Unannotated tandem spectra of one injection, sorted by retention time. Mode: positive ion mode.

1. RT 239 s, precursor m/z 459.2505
83.082 8
84.084 13
111.080 8
146.093 10
173.128 4
195.869 6
227.928 7
246.058 6
247.115 5
248.128 8
273.126 7
306.167 5
307.090 8
316.177 6
330.164 5
331.191 14
337.080 6
355.078 5
356.112 11
359.207 5
363.176 6
377.203 5
387.244 7
395.210 9
413.227 5
414.232 5
414.305 9
416.974 6
432.236 6
436.008 8
439.285 7
442.269 7
444.193 7
453.072 7
457.287 11
459.246 100

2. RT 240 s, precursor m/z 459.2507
83.053 7
84.081 17
85.078 6
119.087 12
124.075 6
131.069 6
133.084 8
149.097 5
185.056 5
193.193 5
203.123 4
230.103 7
232.094 5
239.982 4
245.127 5
248.120 5
329.369 7
330.174 8
343.087 6
352.027 4
361.142 5
361.180 4
377.228 7
379.260 5
400.128 7
401.093 8
407.978 6
413.254 6
416.194 5
418.973 5
425.274 5
439.080 6
456.201 5
457.241 4
457.287 11
459.253 100

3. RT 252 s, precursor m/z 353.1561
101.060 60
128.062 40
130.073 55
131.085 45
142.073 55
142.949 43
185.126 60
229.213 55
247.935 51
252.100 36
276.989 55
293.138 100
294.117 51
329.180 49
340.104 38
348.011 64
351.156 79
351.203 45

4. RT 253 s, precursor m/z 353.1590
86.092 44
93.069 30
95.049 30
119.082 38
123.076 44
124.089 22
132.096 25
133.099 38
149.092 40
149.132 27
151.013 47
151.114 42
159.115 40
165.040 33
179.112 51
195.025 29
221.101 36
235.128 55
247.102 42
250.907 31
251.109 36
254.925 40
256.061 38
259.003 33
282.944 30
291.235 45
293.135 100
295.136 41
299.114 60
313.929 25
330.958 36
337.990 45
340.998 37
345.963 38

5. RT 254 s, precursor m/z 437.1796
119.001 7
133.098 5
137.063 6
147.083 7
157.100 7
163.041 5
163.114 7
171.113 5
172.117 7
176.111 6
183.119 5
230.876 5
235.133 31
237.144 6
241.194 6
242.085 6
243.154 8
252.230 5
255.182 6
284.978 6
291.158 10
295.157 5
297.075 6
317.140 7
366.827 6
377.160 43
378.160 9
381.325 6
399.291 10
400.206 5
400.298 6
418.238 7
423.488 8
427.269 9
434.166 6
437.181 100

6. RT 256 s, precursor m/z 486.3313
89.060 8
96.088 7
97.069 6
121.103 4
127.068 7
134.088 7
143.106 100
161.131 4
199.135 4
204.139 4
212.972 9
215.183 4
217.101 6
221.094 5
232.094 7
237.150 5
275.179 5
294.887 5
314.167 5
330.040 5
331.063 4
378.801 5
412.324 5
413.315 5
419.244 5
439.287 6
441.299 6
441.838 5
444.242 4
447.183 4
469.295 18
470.294 8
476.263 6
483.259 9
484.253 6
486.325 18

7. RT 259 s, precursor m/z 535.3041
117.998 11
118.087 8
127.089 10
128.950 6
144.102 19
175.149 7
216.074 6
229.143 6
234.090 6
281.105 8
292.123 9
297.144 8
309.139 7
335.958 8
337.231 7
417.237 6
426.979 6
428.117 6
437.145 9
459.278 5
463.201 9
464.244 7
471.226 6
473.262 6
482.249 6
491.993 6
492.215 6
493.998 6
503.895 6
509.236 7
517.250 6
518.314 6
532.346 10
533.299 13
533.378 14
535.311 100

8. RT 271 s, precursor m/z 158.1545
97.067 3
106.992 7
113.963 5
115.056 4
158.156 100

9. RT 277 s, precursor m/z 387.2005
89.070 3
123.082 3
135.113 2
173.127 2
195.035 3
213.163 2
225.126 2
227.108 3
253.049 2
275.151 2
282.987 3
287.114 2
288.117 2
306.914 3
313.216 2
315.072 4
319.038 3
322.315 2
325.253 4
331.831 4
335.237 2
341.192 10
347.184 3
350.920 2
367.002 2
371.248 2
382.200 3
384.775 2
385.114 2
385.172 7
385.202 5
387.201 100

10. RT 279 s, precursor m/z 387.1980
91.052 8
117.069 8
118.075 6
135.113 7
161.096 7
170.079 7
177.127 6
182.107 6
189.131 6
190.076 7
197.093 6
199.150 6
212.042 5
213.115 7
226.167 6
237.168 5
243.144 9
250.973 5
273.217 4
326.257 4
329.001 5
333.225 6
341.189 12
342.171 8
351.214 5
353.111 4
357.159 5
358.754 4
368.237 4
368.274 4
371.083 7
371.221 6
385.176 6
385.237 18
385.287 4
387.202 100

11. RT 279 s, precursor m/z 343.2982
79.053 6
109.102 5
117.072 4
136.111 5
139.969 5
149.095 5
151.076 8
181.058 4
182.994 9
183.173 4
212.170 6
240.191 7
240.233 100
241.237 29
279.230 4
285.088 4
291.180 5
323.201 6
327.199 8
341.118 3
341.193 12
343.295 11

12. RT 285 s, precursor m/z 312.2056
83.047 6
91.054 5
121.098 4
126.089 13
133.102 6
136.037 6
147.045 6
167.104 4
167.138 7
172.098 7
178.059 5
184.927 11
187.123 100
188.124 30
195.089 5
219.008 5
233.116 6
234.136 4
240.237 6
250.947 4
259.094 5
267.108 6
294.216 6
294.897 5
295.221 10
298.083 7
302.050 6
310.231 5

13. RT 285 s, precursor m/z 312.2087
107.085 10
126.093 7
133.102 15
136.006 7
142.062 7
145.102 8
168.064 7
169.127 7
169.141 10
172.103 16
174.117 10
177.055 24
187.122 100
189.021 7
208.101 8
216.061 9
224.137 7
226.932 9
233.114 14
235.207 10
253.175 7
268.298 7
272.145 7
279.857 6
287.109 8
292.047 9
295.225 6
296.265 7
310.227 7
312.205 12

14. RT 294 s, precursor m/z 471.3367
171.138 100
172.140 10
453.305 14
454.308 3
469.204 3

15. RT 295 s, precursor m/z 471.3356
89.060 3
133.085 5
171.138 100
172.142 7
453.305 15
454.306 4
471.340 4

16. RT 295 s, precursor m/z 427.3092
89.059 2
171.138 100
172.141 7
173.144 2
409.277 13
410.278 2
427.314 3

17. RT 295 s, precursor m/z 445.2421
84.082 3
116.978 4
119.086 3
123.115 4
140.067 3
143.108 5
145.127 4
147.113 3
161.067 4
161.102 3
188.145 5
197.143 3
198.129 3
204.063 3
221.153 4
251.184 3
255.177 3
265.052 3
267.175 3
275.102 3
277.164 3
285.189 4
286.192 6
319.142 5
325.194 5
349.190 3
365.280 3
389.170 4
409.158 3
411.288 11
415.254 4
427.278 4
429.300 53
430.299 15
443.246 4
445.243 100

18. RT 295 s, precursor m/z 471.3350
89.059 4
133.085 3
171.138 100
172.140 11
453.307 14
454.310 4
471.334 3

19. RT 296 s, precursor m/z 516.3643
89.060 4
133.085 4
171.138 100
172.142 11
497.331 15
498.335 6
514.359 20

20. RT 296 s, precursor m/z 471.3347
89.060 2
133.086 4
171.138 100
172.141 10
453.305 26
454.310 5
471.339 5

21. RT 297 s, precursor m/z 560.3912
89.059 5
133.087 7
171.138 100
172.142 13
177.111 2
541.358 16
542.360 5
558.384 38
560.390 3

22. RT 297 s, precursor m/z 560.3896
89.059 3
133.087 4
171.138 100
172.141 11
303.216 2
541.359 25
542.361 7
558.386 53
560.391 3

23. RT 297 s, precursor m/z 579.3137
133.971 4
149.134 4
171.098 5
200.113 5
223.137 7
253.187 5
290.141 7
305.160 7
322.243 4
347.098 6
349.182 7
387.052 7
409.182 4
418.197 4
422.348 5
455.295 4
476.214 5
483.281 4
483.355 6
485.318 4
489.198 6
498.101 4
513.110 4
528.872 5
532.957 4
535.269 3
544.284 7
559.157 10
560.277 6
560.356 5
561.056 5
561.377 5
563.518 4
577.263 4
577.319 51
579.312 100

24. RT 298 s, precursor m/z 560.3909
89.059 4
133.085 7
171.138 100
172.141 11
541.359 15
542.366 5
558.385 33
560.391 3

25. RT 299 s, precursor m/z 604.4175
89.059 5
133.086 4
171.138 100
172.140 10
585.386 12
586.388 4
602.411 43
604.423 4

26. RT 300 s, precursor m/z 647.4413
89.059 8
133.085 7
171.138 100
172.141 10
177.112 4
215.163 2
629.411 12
630.419 4
647.441 19

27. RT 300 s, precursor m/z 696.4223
171.140 2
172.142 2
551.307 3
552.314 2
693.479 1
696.422 100

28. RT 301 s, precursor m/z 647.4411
89.059 7
133.085 7
171.138 100
172.142 10
177.111 2
629.411 6
630.418 4
647.443 12

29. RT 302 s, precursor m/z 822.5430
87.045 4
89.060 4
119.087 3
133.086 11
171.138 100
171.188 2
172.140 7
173.144 5
175.096 4
177.116 4
178.118 3
193.125 3
215.161 3
271.029 2
280.197 2
323.253 2
347.242 3
367.658 3
372.199 4
373.270 4
446.231 3
518.252 2
518.687 2
527.314 4
567.212 2
576.972 3
617.332 2
640.311 2
646.846 3
784.459 2
799.146 3
805.400 3
805.500 3
806.500 4
813.247 3
822.548 58

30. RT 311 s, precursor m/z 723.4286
100.871 3
147.086 4
155.084 4
155.138 4
197.038 5
211.166 4
229.195 3
230.201 3
251.143 3
271.218 3
278.208 3
321.234 3
325.244 4
335.175 4
337.174 3
339.177 3
369.198 3
373.279 7
409.310 3
411.251 100
412.253 25
413.267 12
421.133 3
423.163 3
429.249 5
437.195 6
446.225 3
496.195 4
503.765 4
523.609 4
577.356 3
606.291 3
618.345 3
701.310 3
716.311 3
721.492 3

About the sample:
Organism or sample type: Homo sapiens
Mass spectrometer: maXis
Study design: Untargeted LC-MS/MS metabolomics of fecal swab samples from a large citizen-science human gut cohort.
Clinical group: healthy
Material: feces
Extract: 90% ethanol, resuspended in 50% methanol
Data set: AmericanGut3K dataset
Accession: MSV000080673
